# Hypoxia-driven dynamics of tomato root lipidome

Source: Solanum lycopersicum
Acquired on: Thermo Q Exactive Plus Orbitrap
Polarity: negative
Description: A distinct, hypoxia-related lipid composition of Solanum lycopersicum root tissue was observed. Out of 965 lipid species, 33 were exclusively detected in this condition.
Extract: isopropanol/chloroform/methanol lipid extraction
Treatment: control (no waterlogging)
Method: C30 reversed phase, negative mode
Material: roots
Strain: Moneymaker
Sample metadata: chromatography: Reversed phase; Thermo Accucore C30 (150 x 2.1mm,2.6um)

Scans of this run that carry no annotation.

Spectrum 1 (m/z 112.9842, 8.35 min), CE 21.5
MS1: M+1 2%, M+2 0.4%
68.9942 100
70.3151 2
112.9842 10

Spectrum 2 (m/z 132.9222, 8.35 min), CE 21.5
71.0708 2
100.9321 9
115.9193 100
116.9196 5
116.9271 1
132.9222 20

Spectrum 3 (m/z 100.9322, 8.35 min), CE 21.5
71.0683 1
71.0723 1
100.9322 100

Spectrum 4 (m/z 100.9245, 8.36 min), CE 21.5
83.9292 2
100.9246 100

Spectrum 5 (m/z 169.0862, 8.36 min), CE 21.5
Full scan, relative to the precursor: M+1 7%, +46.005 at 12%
55.0171 3
71.0487 11
75.9100 3
97.0644 7
103.9993 3
125.0593 7
125.0959 100
126.0991 5
134.8931 3
160.1618 3
169.0861 46

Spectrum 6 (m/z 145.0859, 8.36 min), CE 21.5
70.9646 5
83.0489 1
99.9243 5
100.9322 77
101.0593 2
101.9324 8
115.9193 100
116.9193 13
116.9271 5
145.0856 2

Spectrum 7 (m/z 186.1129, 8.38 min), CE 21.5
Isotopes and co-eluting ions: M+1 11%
70.8984 12
115.9196 2
125.0959 60
127.8883 4
132.0342 2
139.8882 3
141.9036 3
142.0941 3
142.8967 5
158.8921 11
169.0858 3
186.1127 100

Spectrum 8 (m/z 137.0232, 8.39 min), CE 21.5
55.9122 12
93.0332 87
108.0201 13
137.0231 100

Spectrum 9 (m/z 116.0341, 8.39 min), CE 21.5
99.9243 100
100.9246 4

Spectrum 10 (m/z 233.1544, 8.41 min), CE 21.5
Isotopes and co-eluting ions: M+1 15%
83.0487 1
159.0652 2
201.9397 2
233.1542 100

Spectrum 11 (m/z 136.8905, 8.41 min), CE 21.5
63.9865 1
80.0416 1
93.0331 8
93.0442 2
136.8906 100

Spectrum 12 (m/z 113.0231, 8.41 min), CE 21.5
68.9942 100
70.1850 1

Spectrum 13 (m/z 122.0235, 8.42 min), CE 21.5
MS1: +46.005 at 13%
51.6779 5
70.7324 28
70.7364 11
94.0284 33
97.2644 6
122.0235 100

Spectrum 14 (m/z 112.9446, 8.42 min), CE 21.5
59.0487 1
68.9942 100

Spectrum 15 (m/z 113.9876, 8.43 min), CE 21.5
68.9943 100
69.9976 85
70.9170 2
97.9298 37
113.9878 16

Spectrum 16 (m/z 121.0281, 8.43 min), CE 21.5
94.0285 6
121.0282 100

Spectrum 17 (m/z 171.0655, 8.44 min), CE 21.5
109.0643 10
114.9334 6
115.9196 9
127.0753 100
127.1116 17
152.8766 5
161.9097 5
171.0657 33

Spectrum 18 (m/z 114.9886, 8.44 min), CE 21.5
59.0121 2
68.9943 10
71.0485 2
97.9299 10
99.9243 100
114.9885 2

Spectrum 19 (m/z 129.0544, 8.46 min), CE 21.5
84.9834 28
85.0278 71
99.9245 100
101.0228 26
115.9191 15
129.0545 40

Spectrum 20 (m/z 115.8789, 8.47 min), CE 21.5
70.0531 18
99.9243 100

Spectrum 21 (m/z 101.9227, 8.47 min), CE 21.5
99.9243 100
101.9226 58

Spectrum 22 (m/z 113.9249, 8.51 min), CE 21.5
59.0486 1
61.9540 1
68.9943 34
69.9976 27
71.1000 3
97.9299 11
113.9249 100

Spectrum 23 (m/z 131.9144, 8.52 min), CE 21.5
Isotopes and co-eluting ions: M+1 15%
99.9243 6
100.9259 1
100.9321 7
115.9194 100

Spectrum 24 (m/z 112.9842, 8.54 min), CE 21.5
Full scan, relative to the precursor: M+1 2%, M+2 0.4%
68.9942 100
70.7515 1
112.9842 10

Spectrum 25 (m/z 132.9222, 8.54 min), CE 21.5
71.0713 1
100.9322 8
115.9194 100
116.9196 6
132.9222 18

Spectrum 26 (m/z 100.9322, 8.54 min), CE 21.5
71.0684 1
71.0726 1
100.9322 100

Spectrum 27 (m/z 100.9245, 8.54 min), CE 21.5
83.9293 2
100.9246 100

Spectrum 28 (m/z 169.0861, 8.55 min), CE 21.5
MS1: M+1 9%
55.0175 3
55.9964 3
71.0486 9
97.0643 6
125.0595 7
125.0959 100
141.0914 3
169.0863 42

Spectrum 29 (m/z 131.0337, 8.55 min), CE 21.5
70.0483 6
70.0525 32
85.0644 13
87.0437 24
92.0668 4
98.9378 8
99.9242 29
110.0259 3
113.9249 100
131.0339 12

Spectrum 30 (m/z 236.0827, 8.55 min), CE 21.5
91.9298 27
95.0648 10
103.9185 38
135.9932 13
145.9293 16
146.9380 11
174.0092 23
176.0245 84
178.0405 100
190.9267 12
204.1221 10
236.0833 34
